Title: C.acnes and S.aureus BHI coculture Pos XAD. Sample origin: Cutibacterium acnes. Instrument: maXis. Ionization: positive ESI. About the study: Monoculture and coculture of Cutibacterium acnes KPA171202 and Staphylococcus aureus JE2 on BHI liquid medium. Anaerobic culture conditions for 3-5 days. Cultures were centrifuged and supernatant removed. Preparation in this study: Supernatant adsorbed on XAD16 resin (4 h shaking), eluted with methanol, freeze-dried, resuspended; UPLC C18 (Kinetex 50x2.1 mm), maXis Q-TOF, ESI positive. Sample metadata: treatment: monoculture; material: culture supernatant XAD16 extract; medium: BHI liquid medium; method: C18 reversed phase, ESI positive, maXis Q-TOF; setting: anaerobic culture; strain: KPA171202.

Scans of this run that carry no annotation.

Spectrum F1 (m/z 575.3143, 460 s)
170.0574:170 183.1463:136 211.1429:185 213.1183:96 215.1399:999 216.1466:125 226.1543:209 227.1572:110 227.1748:97 229.1562:248 251.1524:100 254.1526:138 270.1458:365 308.1991:281 313.1571:113 337.2378:117 391.2291:103 409.2569:150 462.2599:147 496.2761:133 519.2793:124 537.3044:315

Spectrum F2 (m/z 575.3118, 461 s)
102.0549:60 183.1474:85 199.1017:62 209.1255:78 211.1329:48 215.1395:999 226.1577:115 229.1529:98 230.1101:102 237.1674:52 244.1295:74 253.1237:62 263.1385:52 270.1449:124 298.1370:67 308.1954:135 309.1979:73 313.1439:50 316.1893:96 409.2437:72 440.2446:52 537.3126:63

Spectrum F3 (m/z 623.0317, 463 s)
125.9906:37 287.9465:39 289.9425:65 329.9584:38 331.9544:103 333.9485:44 351.9595:64 353.9538:53 393.9698:203 395.9679:44 413.9749:118 415.9731:131 455.9856:186 457.9858:59 475.9919:188 477.9886:356 478.9830:50 540.0051:999 541.0078:115 558.0162:336 559.0247:37 623.0313:986

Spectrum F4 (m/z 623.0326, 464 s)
125.9935:53 287.9473:53 289.9431:65 291.9424:41 331.9513:116 351.9595:90 352.9424:43 353.9534:50 373.9662:43 393.9699:217 395.9672:41 413.9772:164 415.9726:135 455.9848:174 457.9792:68 475.9948:207 477.9892:442 478.9859:64 540.0066:906 541.0086:97 558.0190:275 623.0322:999

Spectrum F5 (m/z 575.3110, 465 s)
183.1189:48 183.1488:67 195.1115:47 211.1458:63 215.1394:999 216.1434:153 226.1550:167 230.1122:45 251.1532:58 253.1176:62 254.1477:80 263.1458:44 270.1442:170 294.1854:60 298.1406:87 299.1477:43 308.1956:223 316.1843:83 391.2313:68 409.2447:87 537.3040:122 538.3177:56

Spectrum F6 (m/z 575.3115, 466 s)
157.0632:56 171.1170:43 195.1117:69 211.1460:71 215.1385:999 216.1426:133 226.1559:121 230.1187:72 253.1174:61 254.1532:80 270.1433:166 271.1501:61 280.2029:58 308.1937:111 316.1889:78 391.2355:85 409.2438:110 410.2430:69 426.2679:52 519.2991:48 537.3032:92 538.3010:44

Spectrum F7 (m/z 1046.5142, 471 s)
101.0761:41 199.1156:53 215.1409:47 227.1019:57 229.0470:42 245.1115:61 279.1400:51 288.1213:45 295.1673:50 326.2084:56 344.1806:60 411.1823:55 480.2810:47 530.2494:82 536.2576:99 558.2586:51 559.2534:58 560.2609:74 583.3336:58 638.3539:46 662.2701:46 1046.5164:999

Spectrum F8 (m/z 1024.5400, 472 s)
245.1129:710 295.1674:616 314.1862:263 355.1642:249 356.1532:256 373.1772:192 374.1857:119 392.2164:997 393.2176:216 455.2588:265 511.2936:637 512.2875:166 539.2876:999 540.2872:482 583.3270:677 584.3238:145 652.3704:506 653.3792:223 780.4255:268 781.4387:140 782.4244:106 827.4271:122

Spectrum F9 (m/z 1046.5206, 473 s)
229.1538:62 230.1623:29 239.0803:27 245.1126:76 258.1538:31 390.1469:32 394.1578:30 411.2377:31 473.1876:47 478.2635:35 505.2684:31 511.2208:26 530.2442:44 537.2522:31 558.2406:62 583.2998:35 584.3194:36 609.2557:27 640.3781:31 744.3423:28 798.3176:32 1046.5217:999

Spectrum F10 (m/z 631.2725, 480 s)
120.0823:36 147.0786:39 169.1338:44 183.0909:94 184.0767:298 229.0977:999 229.1538:56 230.1006:148 231.1068:41 240.1000:75 241.0904:54 244.1016:36 244.1348:45 255.1550:53 257.0937:33 258.1100:168 276.1187:121 277.1288:48 283.1425:50 302.1752:36 356.1591:55 485.2122:54

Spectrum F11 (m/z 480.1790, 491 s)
138.0531:65 167.0675:57 177.0937:54 178.1381:51 188.0663:83 188.1364:68 215.1362:100 222.1162:56 222.2245:52 270.0380:151 272.1186:58 294.1698:55 350.1687:54 367.0914:999 368.0924:163 369.0818:54 432.1988:65 434.1959:230 435.1937:76 477.2656:55 478.2585:53 480.1728:397

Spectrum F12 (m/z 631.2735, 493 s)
147.0821:53 183.0915:145 184.0763:201 185.0732:54 187.1017:63 197.1296:55 227.1398:51 229.0967:999 229.1547:115 230.1000:108 231.1047:60 241.0811:151 255.1461:81 258.1075:120 263.1355:58 276.1166:61 293.1303:60 328.1700:78 357.1654:82 365.2003:55 412.1885:97 485.2052:76

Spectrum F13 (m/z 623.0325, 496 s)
269.9359:47 287.9486:48 289.9434:71 331.9536:152 351.9601:95 352.9469:48 373.9634:61 391.9721:44 393.9705:229 395.9677:53 413.9764:176 415.9698:190 455.9877:214 457.9853:93 475.9926:242 477.9891:400 478.9885:54 540.0062:999 541.0098:117 558.0163:330 559.0202:43 623.0317:935

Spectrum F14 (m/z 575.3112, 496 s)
170.0646:74 171.0786:74 183.1496:125 195.1171:116 211.1432:168 215.1392:999 216.1415:105 217.1364:105 225.1237:83 229.1566:105 230.1158:86 245.1191:77 251.1516:183 270.1444:168 308.1970:162 326.1994:95 391.2356:104 403.1800:74 409.2466:95 462.2744:94 519.2971:119 537.3104:182

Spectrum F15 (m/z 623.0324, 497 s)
247.9321:39 289.9417:59 290.9292:41 329.9587:48 331.9557:112 333.9500:57 351.9608:51 353.9544:56 373.9607:54 393.9694:221 395.9660:51 413.9747:154 415.9737:125 455.9884:171 457.9850:77 475.9927:204 477.9902:351 478.9871:53 540.0057:999 541.0094:123 558.0178:329 623.0328:978

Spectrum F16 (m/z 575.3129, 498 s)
96.0860:79 157.0639:123 171.1114:88 197.1291:81 211.1373:207 215.1398:999 216.1425:109 226.1554:230 229.1530:80 230.1114:100 244.1323:89 254.1492:90 270.1497:143 298.1408:90 308.1937:98 326.2031:130 409.2405:82 410.2427:87 460.2563:95 462.2484:81 520.2943:87 537.3036:159

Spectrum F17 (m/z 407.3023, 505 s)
130.0649:65 136.0810:41 140.0850:42 153.0044:124 155.0208:114 169.0748:51 169.0905:67 170.0603:999 171.0153:143 171.0589:78 172.0140:47 172.0742:49 183.0223:48 196.1361:64 197.1332:74 201.0589:51 215.0817:163 269.2345:49 290.1993:44 362.1637:63 405.2602:48 405.3012:46

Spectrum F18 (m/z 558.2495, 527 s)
117.0659:49 130.0907:73 144.1035:59 158.0753:59 169.0946:59 195.0886:68 210.2189:54 217.9825:52 229.1230:50 237.0643:51 263.1377:76 267.1294:56 349.1725:56 355.1226:50 367.2261:54 383.1485:56 389.1688:58 414.1519:56 515.2526:91 555.2711:54 556.2292:60 558.2474:999

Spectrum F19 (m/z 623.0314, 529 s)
287.9445:41 289.9412:68 329.9595:46 331.9532:124 333.9508:61 349.9632:40 351.9603:67 353.9556:55 373.9649:47 393.9687:218 413.9784:159 415.9719:176 455.9869:176 457.9821:77 475.9933:226 477.9881:354 478.9735:43 540.0059:999 541.0074:121 558.0167:360 559.0179:47 623.0328:982

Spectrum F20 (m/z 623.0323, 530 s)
287.9486:51 289.9437:68 290.9297:57 291.9387:44 331.9528:118 333.9471:60 351.9614:90 373.9668:51 393.9690:234 395.9651:58 413.9776:121 415.9734:176 416.9619:46 455.9856:208 457.9799:64 475.9931:201 477.9881:380 478.9889:62 540.0054:999 541.0117:103 558.0177:365 623.0330:932

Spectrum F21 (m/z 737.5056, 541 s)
99.0441:42 139.0740:39 227.0768:46 229.1479:49 245.1413:39 247.0721:81 254.1537:48 259.0966:53 272.1590:59 316.1696:42 334.1467:40 361.1588:46 369.2573:40 420.1836:72 425.1339:41 438.2022:57 452.3576:40 453.0217:40 522.0679:47 613.2323:53 622.0417:40 737.5042:999

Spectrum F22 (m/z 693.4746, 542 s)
184.0746:42 214.9856:29 229.1540:37 236.0651:26 244.1262:24 270.2388:22 283.1445:24 309.3252:25 314.1268:27 361.2123:22 413.2487:25 433.0916:28 438.1894:24 451.1809:26 481.2357:22 496.2490:24 558.2510:47 621.9975:26 693.4761:999

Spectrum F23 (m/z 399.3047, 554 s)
135.0197:28 146.0307:35 197.0978:38 198.1668:29 201.0548:32 204.1073:28 210.0480:32 268.0584:36 291.1632:50 293.9771:30 298.1293:32 327.2115:31 336.2287:51 337.2310:36 352.1854:34 397.2806:46 399.3071:999

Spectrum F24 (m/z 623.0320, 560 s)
125.9924:47 269.9383:39 289.9418:71 291.9362:49 331.9547:127 333.9494:55 351.9605:104 352.9509:41 353.9555:44 391.9739:44 393.9706:226 413.9771:136 415.9719:129 455.9866:199 457.9848:60 475.9937:241 477.9879:386 478.9912:63 540.0056:999 541.0094:155 558.0173:339 623.0320:856

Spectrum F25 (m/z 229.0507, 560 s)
107.0620:49 128.0640:47 148.0890:156 152.0424:44 168.0677:75 170.0793:45 183.0591:45 183.0907:999 184.0950:97 189.0909:45 189.1141:69

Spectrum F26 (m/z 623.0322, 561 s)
204.9758:35 287.9476:39 289.9416:52 290.9286:37 329.9573:49 331.9540:102 349.9672:37 351.9602:91 393.9694:201 413.9767:132 415.9706:136 416.9607:35 455.9865:169 457.9835:80 475.9925:218 477.9896:405 478.9923:42 540.0060:999 541.0090:132 558.0154:307 559.0237:37 623.0325:975

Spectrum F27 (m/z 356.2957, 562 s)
96.9980:247 97.0498:202 99.0295:430 119.0570:207 131.0560:305 133.0477:196 133.0706:999 137.0649:227 146.1046:198 147.0796:325 149.0662:229 171.0906:169 193.0882:167 209.1267:185 213.1537:169 235.1159:162 280.0536:167 299.1110:162 312.1881:169 315.2698:187 321.1204:160 354.3686:207

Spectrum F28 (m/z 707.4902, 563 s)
124.9971:13 133.0870:20 147.0783:27 169.1272:16 184.0718:120 213.1516:12 227.1025:11 235.1032:11 241.1553:25 244.1291:123 245.1313:19 269.1529:16 348.2878:10 366.2054:17 367.1927:11 381.2860:11 438.2103:10 440.2505:11 510.2188:14 559.2462:11 592.1237:11 707.4933:999

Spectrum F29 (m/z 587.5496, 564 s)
116.0706:34 135.0042:23 163.0058:24 171.1195:25 183.0885:22 184.0820:29 185.0802:45 193.0743:22 210.1211:25 211.1482:21 229.1344:25 255.0821:24 289.0658:21 412.1779:27 437.2231:23 454.9685:22 516.2943:23 525.3781:22 547.2822:25 558.0063:56 563.2873:26 587.5468:999

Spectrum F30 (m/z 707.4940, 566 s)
113.1003:15 147.0787:24 169.1340:29 184.0726:119 197.1301:20 211.0387:16 213.1578:18 227.1058:24 241.1464:19 244.1284:199 245.1298:37 269.1488:14 357.1490:19 364.1848:26 365.1068:15 366.2047:65 370.1730:14 372.1741:16 596.1960:14 617.3513:14 705.5135:15 707.4925:999

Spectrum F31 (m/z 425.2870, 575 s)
133.0569:25 133.1125:28 171.1417:24 172.1400:25 219.1349:42 220.1538:28 229.9581:24 265.0908:25 295.1382:27 301.1500:24 301.3021:23 353.1916:24 380.2236:24 381.2922:28 423.2222:26 423.2817:26 425.2853:999

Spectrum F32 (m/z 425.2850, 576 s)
101.0730:66 130.0971:71 171.0119:59 174.0904:71 184.0874:64 232.0067:62 265.0482:59 301.1427:101 315.1162:66 319.2971:85 324.3221:200 327.1100:102 382.2716:81 423.2216:118 425.2849:999

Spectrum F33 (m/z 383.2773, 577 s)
111.1162:64 126.0888:150 128.1115:60 157.1376:67 164.0341:69 206.1202:106 225.1562:86 234.1120:233 236.1288:114 251.0962:59 263.1017:243 279.1711:83 291.1697:293 292.1761:80 306.2244:69 322.2087:106 336.2225:338 337.2349:132 338.2036:67 381.1976:65 381.2881:458 383.2750:999

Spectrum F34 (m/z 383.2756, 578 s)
109.1033:60 112.0817:58 126.0908:61 178.0927:64 178.1246:65 180.0932:69 206.1194:66 234.1134:127 235.1205:46 263.1030:81 263.1382:54 279.1687:52 291.1748:259 292.1703:98 318.2145:53 319.1607:72 336.2284:373 337.1755:62 337.2331:68 381.1425:53 381.2852:235 383.2771:999

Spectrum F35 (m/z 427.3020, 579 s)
127.0878:47 132.1075:51 143.0741:47 151.0493:50 153.0096:47 155.0156:57 169.0462:43 171.0130:64 191.0509:45 203.1031:46 223.1234:47 249.0294:46 274.0836:45 307.0718:44 316.1226:57 324.3170:73 327.1111:41 368.0711:43 374.2191:48 407.2694:51 425.2924:153 427.3036:999

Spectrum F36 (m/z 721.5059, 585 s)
133.0945:32 201.1454:28 215.0768:29 258.1938:29 266.0828:27 272.1743:32 310.1478:41 319.1196:36 326.2235:28 342.2032:28 451.2238:31 471.2701:31 495.2590:47 551.3055:35 551.3469:36 560.4296:29 607.3531:28 721.5081:999

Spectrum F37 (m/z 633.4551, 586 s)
112.0795:13 201.1058:12 202.0858:12 229.1510:12 288.9944:11 398.2025:13 587.3095:13 588.3384:12 631.3775:12 633.4523:999

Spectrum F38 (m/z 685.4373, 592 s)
155.0742:19 172.0786:16 185.1602:17 191.0494:15 209.1598:15 217.1773:17 229.1547:21 243.1301:15 255.2363:19 282.2829:25 367.2380:18 409.2473:18 441.2238:17 443.1371:18 498.2735:20 548.4326:16 552.3391:25 596.1779:15 683.5290:15 685.4390:999

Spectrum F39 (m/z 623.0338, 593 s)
204.9743:42 269.9383:48 287.9487:40 289.9430:44 291.9390:48 329.9557:50 331.9534:96 333.9500:40 351.9598:96 353.9547:65 393.9698:218 413.9759:138 415.9726:143 455.9871:176 457.9843:71 475.9926:243 477.9892:382 478.9865:53 540.0068:999 541.0086:104 558.0162:319 623.0322:828

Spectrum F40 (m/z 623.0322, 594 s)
269.9374:49 287.9489:53 289.9433:54 290.9290:42 331.9544:154 351.9582:80 353.9555:63 373.9629:42 393.9694:288 395.9685:39 411.9819:40 413.9759:139 415.9707:137 455.9870:201 457.9827:61 475.9942:258 477.9890:397 540.0061:999 541.0097:105 558.0163:295 559.0146:46 623.0314:869

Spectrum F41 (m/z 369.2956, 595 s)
98.0078:33 120.0649:34 121.0674:30 183.0407:32 212.2425:31 301.1271:30 324.2259:64 367.2655:36 369.2979:999

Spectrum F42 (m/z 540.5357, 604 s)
116.0365:54 148.0056:58 149.0155:57 177.0938:68 229.0545:70 256.2662:671 257.2668:140 274.2729:74 281.2944:139 282.2742:393 283.2654:408 284.2947:456 285.2971:118 302.3030:70 311.2918:999 312.2982:108 317.1285:56 337.2550:57 365.1049:67 499.2653:106 537.6193:54 540.5303:843

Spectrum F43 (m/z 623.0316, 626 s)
269.9375:48 274.9322:51 287.9479:55 289.9461:83 331.9519:102 333.9466:54 351.9613:87 353.9565:46 371.9622:40 393.9724:235 413.9761:141 415.9712:160 455.9864:171 457.9853:57 475.9924:222 477.9868:382 494.0067:42 540.0060:999 541.0101:130 558.0162:287 559.0199:56 623.0322:813

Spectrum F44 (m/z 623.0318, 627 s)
204.9799:48 274.9355:56 287.9456:63 289.9417:92 291.9399:59 329.9561:54 331.9532:154 333.9474:62 351.9603:105 373.9616:59 393.9707:261 413.9767:158 415.9725:196 455.9874:251 457.9856:62 475.9936:209 477.9885:481 478.9969:51 540.0057:999 541.0096:104 558.0146:342 623.0307:874

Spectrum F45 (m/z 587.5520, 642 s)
112.0425:42 123.0415:41 132.1043:75 187.1212:45 188.1092:40 229.0494:48 349.9584:45 558.0377:48 567.2924:43 585.2283:50 585.3197:45 587.5463:999

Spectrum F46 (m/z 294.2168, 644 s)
109.0476:57 125.0734:348 134.1014:94 135.1021:61 137.0727:368 151.0933:58 155.0729:63 163.1280:81 180.1088:97 193.1341:220 216.0039:77 221.1231:64 221.1646:589 237.1239:58 247.1493:201 249.1574:999 250.1625:265 251.1508:64 252.1272:89 252.1608:106 292.1987:138 294.2146:443

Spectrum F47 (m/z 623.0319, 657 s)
287.9434:54 289.9369:81 311.9449:90 329.9551:55 331.9574:75 333.9471:60 351.9517:81 352.9494:56 353.9500:57 393.9706:189 413.9760:90 415.9738:82 455.9851:261 457.9856:93 475.9950:322 477.9901:492 478.9875:62 540.0030:999 541.0143:93 558.0157:343 559.0193:60 623.0319:879

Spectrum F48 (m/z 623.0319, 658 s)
204.9747:80 247.9377:74 269.9378:62 287.9458:61 289.9409:90 331.9504:137 333.9464:64 351.9553:138 353.9543:76 373.9621:78 393.9709:291 413.9761:142 415.9754:162 455.9906:222 457.9765:80 475.9895:209 477.9871:451 540.0024:902 541.0085:134 558.0145:354 602.0247:65 623.0331:999

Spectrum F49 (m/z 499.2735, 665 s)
176.0677:57 362.2143:56 451.2685:63 497.2722:51 499.2731:999

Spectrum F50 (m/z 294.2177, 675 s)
105.0807:73 120.0507:62 121.0918:56 124.0430:64 125.0725:293 126.0736:150 134.0983:88 137.0696:319 162.0841:64 164.1079:79 193.1333:193 219.1000:55 221.1643:390 222.1499:54 237.1209:119 247.1449:274 249.1264:92 249.1598:999 250.1604:102 251.1641:78 292.2089:57 294.2155:444

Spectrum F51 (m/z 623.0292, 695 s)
105.9824:81 191.0434:92 203.0248:93 203.9704:89 230.0395:80 292.9239:113 326.2024:81 331.9537:81 351.9541:94 393.9713:153 413.9718:88 414.9601:96 416.9585:123 455.9909:160 475.9974:280 477.0107:139 477.9919:414 540.0076:999 541.0109:248 558.0286:115 621.4175:132 623.0320:871

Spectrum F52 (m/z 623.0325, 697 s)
146.9728:79 149.0802:93 149.9307:78 176.0619:148 229.9174:87 267.1152:81 275.0520:92 289.9430:169 292.9241:123 349.9594:115 353.9543:78 393.9682:275 413.9799:258 454.1928:93 455.9961:192 475.9923:177 477.9866:119 503.7814:82 540.0042:854 558.0104:139 621.3099:85 623.0309:999

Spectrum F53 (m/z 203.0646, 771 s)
99.0459:85 121.9691:56 138.0530:84 156.1780:127 163.0302:47 163.1024:52 164.1178:48 170.0830:49 186.1095:49 203.0630:999

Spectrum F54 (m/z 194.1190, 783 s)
105.0730:142 107.0513:308 108.0547:62 109.0799:53 111.0780:101 123.0825:55 124.0857:82 135.0453:999 135.0776:51 136.0500:113 136.0974:86 145.0788:50 148.0878:58 148.1143:45 149.0929:48 151.1098:55 153.0716:69 177.1244:50 178.1334:69 194.1188:218

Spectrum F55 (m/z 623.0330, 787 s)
269.9397:57 287.9466:55 289.9428:50 329.9580:46 331.9549:124 333.9525:44 351.9576:78 353.9539:60 393.9696:178 395.9647:68 413.9760:183 415.9750:115 455.9882:192 457.9798:65 475.9944:244 477.9897:392 478.9886:61 540.0067:977 541.0103:104 558.0161:327 559.0164:54 623.0325:999

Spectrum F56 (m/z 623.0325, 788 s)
269.9369:53 287.9471:55 289.9433:73 291.9387:40 331.9524:133 351.9580:84 353.9526:69 373.9629:47 393.9713:248 395.9671:64 413.9763:172 415.9710:136 455.9868:214 457.9849:81 475.9930:253 477.9883:404 478.9904:44 540.0062:999 541.0100:136 558.0161:315 559.0193:44 623.0325:897

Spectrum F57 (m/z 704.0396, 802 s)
106.0526:40 176.9914:42 184.0834:50 187.1068:71 221.0871:40 240.1397:41 260.1917:39 308.2955:40 384.8265:48 422.1071:46 426.3283:39 445.0347:48 524.8239:45 526.9020:44 553.0434:44 585.4809:46 602.9186:41 622.0322:124 644.0133:999 645.0181:203 685.9915:44 696.6157:41

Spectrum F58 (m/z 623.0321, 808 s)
269.9375:49 287.9472:46 289.9435:69 290.9283:39 291.9392:47 331.9542:110 351.9599:93 353.9554:52 373.9639:42 393.9710:239 413.9763:156 415.9722:150 455.9871:209 457.9818:66 475.9938:262 477.9890:397 478.9839:46 540.0052:999 541.0060:123 558.0170:328 559.0233:42 623.0318:975

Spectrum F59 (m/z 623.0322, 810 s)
125.9926:45 287.9487:52 289.9433:76 290.9260:52 331.9530:129 351.9597:90 353.9551:50 373.9641:51 393.9692:213 395.9671:46 413.9758:148 415.9717:143 455.9873:182 457.9820:49 475.9926:227 477.9892:373 478.9863:49 540.0053:999 541.0094:115 558.0161:321 559.0211:43 623.0322:912

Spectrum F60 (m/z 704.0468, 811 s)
99.0594:52 183.1078:48 236.1235:43 278.1119:41 329.1819:41 395.4475:54 435.1066:45 446.9499:44 493.5718:51 512.6180:52 526.4365:51 539.5462:53 550.1735:44 570.2428:48 601.9937:45 602.0296:54 618.9023:61 622.0201:78 622.0584:104 627.1725:52 644.0093:999 645.0187:173

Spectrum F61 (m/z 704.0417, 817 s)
130.0628:47 135.0057:46 148.0672:47 186.1203:48 198.0433:47 213.1046:54 239.0126:57 244.1323:70 284.1239:56 296.1880:49 372.4392:53 404.8663:62 432.0929:51 542.1221:48 622.0334:118 644.0070:999 645.0155:110

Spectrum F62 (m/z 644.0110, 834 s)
110.0678:76 230.0348:55 298.1597:55 352.1715:83 393.8382:52 401.4224:54 413.4022:55 433.8466:68 546.9960:55 547.1503:60 554.2414:54 602.0198:72 622.0090:65 644.0050:999

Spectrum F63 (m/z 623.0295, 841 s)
287.9458:55 289.9424:76 291.9379:38 311.9455:42 331.9547:119 333.9478:40 351.9592:102 353.9576:44 393.9673:225 395.9629:49 413.9749:152 415.9697:150 455.9867:215 457.9827:66 475.9915:262 477.9872:417 478.9886:42 540.0038:999 541.0054:127 558.0164:369 559.0177:47 623.0308:902
